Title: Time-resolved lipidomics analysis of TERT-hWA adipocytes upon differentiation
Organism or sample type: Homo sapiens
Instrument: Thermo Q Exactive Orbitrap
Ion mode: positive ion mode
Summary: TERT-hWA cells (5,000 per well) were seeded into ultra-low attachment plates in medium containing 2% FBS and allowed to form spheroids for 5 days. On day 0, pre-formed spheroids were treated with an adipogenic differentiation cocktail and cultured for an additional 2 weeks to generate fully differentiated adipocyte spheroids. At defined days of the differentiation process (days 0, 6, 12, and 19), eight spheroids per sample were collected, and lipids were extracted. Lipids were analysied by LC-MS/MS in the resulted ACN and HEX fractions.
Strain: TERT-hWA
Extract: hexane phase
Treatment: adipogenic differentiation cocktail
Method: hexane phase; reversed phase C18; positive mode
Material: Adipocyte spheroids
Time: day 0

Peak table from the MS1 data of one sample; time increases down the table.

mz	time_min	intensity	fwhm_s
363.9303	24.41	1.1e5	808
601.4722	24.45	5.1e4	56
516.4273	24.45	4.6e4	16
339.1784	24.49	6.0e4	114
606.7880	24.49	5.3e4	61
295.1901	24.49	5.1e4	72
274.1715	24.54	5.3e4	54
372.1364	24.54	4.7e4	19
374.3271	24.58	5.6e4	141
304.2124	24.58	5.3e4	48
751.5632	24.58	5.3e4	43
311.2207	24.63	5.5e4	53
300.2171	24.63	5.2e4	72
367.2105	24.63	5.1e4	35
906.8252	24.67	7.0e4	109
594.6027	24.67	5.2e4	29
344.0352	24.67	5.2e4	75
359.8594	24.67	4.7e4	13
253.1051	24.72	5.8e4	106
613.1839	24.72	5.6e4	170
310.9133	24.72	5.5e4	51
267.2687	24.72	4.4e4	27
267.2321	24.76	5.3e4	40
353.1942	24.76	5.1e4	59
399.1785	24.81	5.4e4	59
516.4273	24.81	5.1e4	32
329.2306	24.81	4.8e4	24
672.5263	24.85	5.8e4	30
463.1317	24.85	5.3e4	35
281.2111	24.85	5.2e4	48
271.0332	24.99	8.2e4	232
462.1473	24.99	6.9e4	165
297.2793	24.99	5.9e4	144
480.1587	24.99	5.6e4	59
268.1992	24.99	5.3e4	24
341.2676	24.99	4.8e4	19
338.3422	25.03	5.1e4	43
322.2958	25.03	4.7e4	27
686.4403	25.03	4.7e4	56
362.2274	25.08	6.6e4	48
380.2286	25.08	5.7e4	77
631.8101	25.08	4.8e4	40
289.1778	25.12	5.0e4	64
908.8658	25.17	1.9e5	19
288.2173	25.17	6.1e4	125
913.8258	25.17	5.8e4	13
353.2305	25.17	5.7e4	96
287.0897	25.21	5.0e4	32
367.2104	25.21	4.9e4	21
295.1901	25.30	4.9e4	21
290.2775	25.30	4.7e4	21
465.3778	25.34	9.4e4	590
355.1733	25.34	5.6e4	16
323.1823	25.34	4.8e4	19
371.8852	25.34	4.8e4	21
336.2383	25.34	4.6e4	29
460.3066	25.39	5.8e4	131
311.2949	25.39	5.5e4	21
364.1755	25.39	5.1e4	32
381.3413	25.43	6.3e4	237
606.7879	25.43	5.7e4	53
886.7680	25.43	5.4e4	112
556.9443	25.43	4.9e4	29
419.3525	25.43	4.6e4	24
641.8387	25.52	9.3e4	977
587.5493	25.52	4.8e4	66
563.8225	25.56	5.6e4	69
310.9134	25.56	5.1e4	26
327.3820	25.61	5.9e4	83
384.3475	25.61	5.6e4	53
359.8594	25.61	4.8e4	61
680.8674	25.65	6.0e4	176
316.2122	25.65	5.9e4	61
441.2109	25.65	5.6e4	26
399.1785	25.65	4.7e4	24
371.1016	25.65	4.6e4	53
422.3270	25.70	1.5e5	587
272.2589	25.70	5.7e4	77
626.2130	25.70	5.6e4	24
273.1391	25.70	5.2e4	67
312.3629	25.70	5.0e4	37
369.2979	25.70	4.5e4	26
555.1775	25.74	5.2e4	45
287.0897	25.74	5.1e4	13
409.9185	25.74	4.6e4	61
559.5187	25.78	5.0e4	48
472.4367	25.78	4.8e4	32
287.1478	25.78	4.5e4	26
563.8225	25.83	5.6e4	61
551.5147	25.83	5.1e4	96
274.1716	25.83	4.9e4	32
529.4621	25.83	4.2e4	19
328.2486	25.87	5.7e4	85
326.2544	25.87	5.6e4	69
478.9276	25.87	5.5e4	93
516.4273	25.87	4.9e4	56
702.5372	25.92	5.8e4	88
631.8097	25.92	4.4e4	21
666.6883	25.96	6.1e4	13
297.2057	25.96	5.3e4	16
405.2641	25.96	5.3e4	67
389.2690	25.96	5.2e4	101
378.3218	26.00	5.9e4	21
329.2109	26.00	5.6e4	19
301.9884	26.00	5.1e4	13
364.1755	26.00	5.0e4	24
300.2538	26.00	4.2e4	24
513.3718	26.05	1.1e5	568
301.1635	26.09	6.1e4	176
322.2956	26.09	5.6e4	35
344.0351	26.09	5.1e4	59
538.1465	26.14	5.7e4	24
281.2110	26.14	4.7e4	27
439.8723	26.18	5.1e4	24
263.1639	26.23	5.3e4	24
312.3630	26.23	4.9e4	19
446.8885	26.23	4.5e4	22
751.5631	26.27	6.1e4	106
384.3474	26.27	5.6e4	117
287.1477	26.27	4.9e4	21
567.5742	26.27	4.4e4	24
300.1811	26.32	6.1e4	69
626.2128	26.32	6.0e4	32
441.2107	26.36	5.5e4	32
267.2321	26.36	5.3e4	48
399.1784	26.36	4.5e4	21
310.2006	26.41	5.6e4	19
267.2687	26.41	5.4e4	64
374.2178	26.41	4.6e4	21
288.2173	26.45	6.4e4	157
304.2125	26.45	5.4e4	98
327.3819	26.45	5.1e4	16
818.7817	26.45	5.0e4	19
367.2104	26.45	4.9e4	59
736.5444	26.45	4.5e4	32
402.3583	26.50	6.3e4	282
307.1520	26.50	5.0e4	21
371.1016	26.54	5.3e4	35
408.3326	26.54	5.1e4	32
409.9183	26.54	5.0e4	45
774.2742	26.58	6.2e4	308
279.1942	26.63	5.9e4	51
261.1313	26.67	5.8e4	106
326.2545	26.67	4.9e4	32
385.2355	26.72	6.0e4	51
670.8383	26.72	5.9e4	114
606.7881	26.72	4.7e4	40
495.8345	26.76	7.3e4	686
460.3065	26.76	6.5e4	132
601.4724	26.76	5.6e4	64
329.1576	26.81	1.8e5	589
281.1653	26.81	1.3e5	718
400.8281	26.81	8.6e4	699
832.2420	26.81	6.7e4	295
688.2014	26.81	5.3e4	56
290.9526	26.81	4.8e4	21
433.3319	26.85	1.6e5	646
476.4192	26.85	1.0e5	462
538.8006	26.85	6.8e4	389
594.6026	26.85	6.5e4	181
378.3216	26.85	5.9e4	16
290.2774	26.85	5.0e4	37
391.2583	26.89	7.4e4	536
301.1637	26.89	6.6e4	313
463.1318	26.89	6.2e4	64
338.3420	26.89	6.1e4	109
405.2641	26.89	5.9e4	199
364.1755	26.89	5.4e4	21
494.4119	26.89	5.1e4	24
648.4633	26.94	1.6e5	526
256.2638	26.94	1.4e5	771
290.1602	26.94	1.1e5	680
666.6880	26.94	6.4e4	143
285.2063	26.94	5.3e4	27
389.1125	26.94	4.8e4	35
459.3030	26.98	1.9e5	819
257.1903	26.98	1.7e5	677
269.2479	26.98	1.7e5	944
295.2270	26.98	1.1e5	648
303.2898	26.98	9.5e4	843
613.1840	26.98	6.8e4	360
419.3523	26.98	6.8e4	170
310.2231	26.98	6.6e4	696
472.4369	26.98	6.0e4	21
418.2440	26.98	5.7e4	21
360.2376	26.98	5.1e4	50
315.2534	27.03	1.7e5	747
326.2691	27.03	1.1e5	696
293.1963	27.03	1.0e5	782
402.8249	27.03	9.2e4	705
329.2111	27.03	6.0e4	80
277.9107	27.03	5.7e4	27
413.2563	27.03	4.9e4	32
353.2304	27.07	6.3e4	85
531.4784	27.11	1.2e5	236
252.1890	27.11	1.1e5	910
498.4008	27.11	6.1e4	85
300.2171	27.11	5.9e4	271
646.4601	27.16	8.1e4	635
420.2602	27.16	7.8e4	579
553.1985	27.16	7.8e4	705
279.1803	27.16	6.5e4	590
309.2840	27.16	6.4e4	140
272.2588	27.16	5.7e4	61
300.2539	27.16	5.2e4	42
290.2775	27.16	5.2e4	29
257.2114	27.16	5.2e4	74
659.5143	27.16	4.8e4	16
320.2436	27.20	8.4e4	705
348.2022	27.20	7.5e4	419
316.2122	27.20	6.8e4	170
529.4625	27.20	6.6e4	93
332.8402	27.20	6.2e4	19
628.1943	27.20	5.6e4	69
330.1912	27.20	5.3e4	29
563.8226	27.20	5.1e4	32
271.0332	27.20	5.0e4	21
281.2478	27.25	1.4e5	750
422.2904	27.25	1.2e5	688
400.2336	27.25	9.2e4	736
379.2530	27.25	8.3e4	638
538.1643	27.25	7.7e4	494
293.2102	27.25	7.6e4	592
355.1735	27.25	6.6e4	101
290.9526	27.25	6.4e4	151
286.1653	27.25	6.0e4	45
289.1782	27.25	5.8e4	72
334.2953	27.25	5.8e4	29
546.3438	27.29	1.6e5	624
493.4452	27.29	1.0e5	427
392.2289	27.29	7.7e4	353
377.2691	27.29	7.7e4	683
297.2792	27.29	7.5e4	408
319.2846	27.29	5.9e4	337
262.9130	27.34	1.9e5	368
304.1759	27.34	1.2e5	667
311.2207	27.34	7.5e4	464
298.2460	27.34	7.4e4	630
638.6572	27.34	6.9e4	356
478.9274	27.34	5.0e4	24
357.3004	27.34	4.3e4	19
370.1290	27.38	1.9e5	739
252.9976	27.38	1.6e5	598
356.2796	27.38	1.5e5	579
253.2165	27.38	9.9e4	744
283.1903	27.38	8.4e4	590
520.4376	27.38	7.3e4	513
560.4237	27.38	7.3e4	591
268.1992	27.38	5.7e4	21
442.3026	27.38	5.4e4	16
279.2322	27.42	1.6e5	710
335.2216	27.42	1.6e5	675
256.1758	27.42	8.5e4	1112
276.1447	27.42	6.6e4	258
367.2106	27.42	6.5e4	61
702.5372	27.42	6.5e4	114
353.1941	27.42	6.4e4	260
265.1802	27.47	1.2e5	651
407.2797	27.47	9.9e4	664
330.1702	27.47	8.3e4	680
285.2427	27.47	7.9e4	624
555.1775	27.47	5.8e4	82
297.2059	27.47	5.7e4	64
334.8373	27.47	5.4e4	98
339.2891	27.47	5.3e4	34
279.1947	27.47	5.2e4	53
322.2229	27.47	5.0e4	19
483.4095	27.51	1.8e5	984
305.2525	27.51	1.4e5	454
295.1157	27.51	1.3e5	581
362.2275	27.51	8.9e4	247
359.8593	27.51	6.9e4	175
399.2503	27.51	5.5e4	45
281.2110	27.51	5.4e4	42
291.1570	27.51	4.8e4	21
334.1864	27.56	1.8e5	614
470.2465	27.56	1.2e5	723
313.2740	27.56	1.1e5	707
297.1690	27.56	9.3e4	731
615.4882	27.56	9.2e4	944
380.2285	27.56	7.4e4	321
330.2641	27.56	7.0e4	212
389.2690	27.56	6.4e4	175
292.1758	27.56	6.1e4	109
352.2339	27.56	5.9e4	213
360.2017	27.56	5.8e4	21
312.3629	27.56	4.5e4	11
279.1435	27.56	4.4e4	21
364.2336	27.60	9.1e4	547
264.9102	27.60	7.3e4	236
297.1314	27.65	1.2e5	579
262.1653	27.65	1.2e5	726
320.8717	27.65	9.7e4	228
341.1946	27.65	8.2e4	776
374.3270	27.65	7.0e4	385
273.1391	27.65	5.8e4	42
300.2022	27.69	1.5e5	957
395.3566	27.69	1.4e5	877
411.1729	27.69	1.3e5	731
269.1750	27.69	1.2e5	691
330.9003	27.73	2.0e5	390
289.9319	27.73	1.4e5	236
347.8905	27.73	9.5e4	204
388.8596	27.73	7.0e4	254
291.8718	27.73	6.9e4	151
304.2125	27.73	6.5e4	58
272.2225	27.73	6.5e4	289
276.2620	27.73	5.8e4	93
338.2692	27.78	1.3e5	584
277.1418	27.78	1.2e5	662
290.2774	27.78	6.2e4	26
322.2957	27.78	6.0e4	79
430.1261	27.78	5.4e4	45
472.4370	27.78	5.3e4	58
538.8006	27.78	5.1e4	29
391.3113	27.82	6.8e4	565
256.1626	27.82	6.4e4	90
386.2331	27.82	5.2e4	26
380.2800	27.87	1.5e5	587
626.2127	27.87	6.6e4	135
389.1123	27.87	5.2e4	19
251.2007	27.91	1.3e5	654
397.1841	27.91	1.0e5	587
355.1734	27.91	7.2e4	297
386.9192	27.91	6.6e4	167
276.2175	27.91	6.4e4	542
327.3820	27.91	5.9e4	159
324.2749	27.95	1.6e5	907
479.3936	27.95	1.5e5	590
261.2428	27.95	1.3e5	715
288.1808	27.95	1.2e5	787
341.0939	27.95	7.2e4	507
391.2642	27.95	6.9e4	143
290.1963	27.95	6.8e4	1064
332.8972	27.95	6.8e4	223
363.3111	27.95	6.2e4	42
310.2009	27.95	5.9e4	24
323.1824	27.95	5.6e4	45
364.1756	27.95	4.8e4	21
765.5787	28.00	1.7e5	592
524.8348	28.00	7.0e4	201
278.1603	28.00	5.7e4	42
302.1966	28.04	1.0e5	1174
497.4251	28.04	8.4e4	875
286.2381	28.04	7.0e4	960
400.2491	28.04	6.5e4	194
463.1317	28.04	6.4e4	56
326.2544	28.04	6.2e4	146
659.5142	28.04	5.1e4	37
332.9995	28.09	1.1e5	648
585.4773	28.09	5.8e4	69
253.1802	28.13	1.7e5	720
378.2129	28.13	1.4e5	715
315.1500	28.13	8.7e4	723
271.2272	28.13	7.1e4	390
628.1944	28.13	5.9e4	42
346.0323	28.13	5.8e4	24
311.2949	28.13	5.7e4	175
411.1998	28.13	4.8e4	21
274.1651	28.17	1.4e5	734
750.5596	28.17	1.1e5	859
321.2408	28.17	7.8e4	473
325.2926	28.17	6.1e4	77
374.2176	28.17	5.7e4	64
415.8782	28.17	5.2e4	16
328.2487	28.17	4.9e4	19
306.1915	28.22	9.5e4	734
297.2057	28.22	5.0e4	26
276.8788	28.26	8.4e4	486
405.3004	28.26	5.7e4	111
281.2111	28.26	5.5e4	66
688.5216	28.26	5.5e4	24
555.1776	28.26	4.9e4	32
436.2541	28.26	4.7e4	21
332.2068	28.31	1.3e5	614
332.8403	28.31	6.7e4	24
389.1128	28.31	4.9e4	13
309.2276	28.35	1.2e5	1032
349.2374	28.35	7.5e4	515
300.1810	28.35	6.8e4	87
334.2953	28.35	6.3e4	48
323.1828	28.40	5.5e4	19
317.3054	28.44	1.0e5	846
462.1472	28.44	7.0e4	98
299.1851	28.44	5.5e4	140
307.1521	28.44	5.4e4	50
338.3421	28.44	5.2e4	32
258.2068	28.44	4.8e4	24
353.1576	28.48	8.7e4	581
295.1901	28.48	6.8e4	414
363.2313	28.48	6.6e4	58
350.2179	28.48	5.3e4	77
529.4627	28.48	5.1e4	19
344.2067	28.48	5.0e4	48
414.3135	28.53	1.6e5	723
272.1496	28.53	1.5e5	736
366.2643	28.53	1.3e5	592
257.0999	28.53	8.9e4	776
378.3213	28.53	5.4e4	21
369.8882	28.57	1.6e5	710
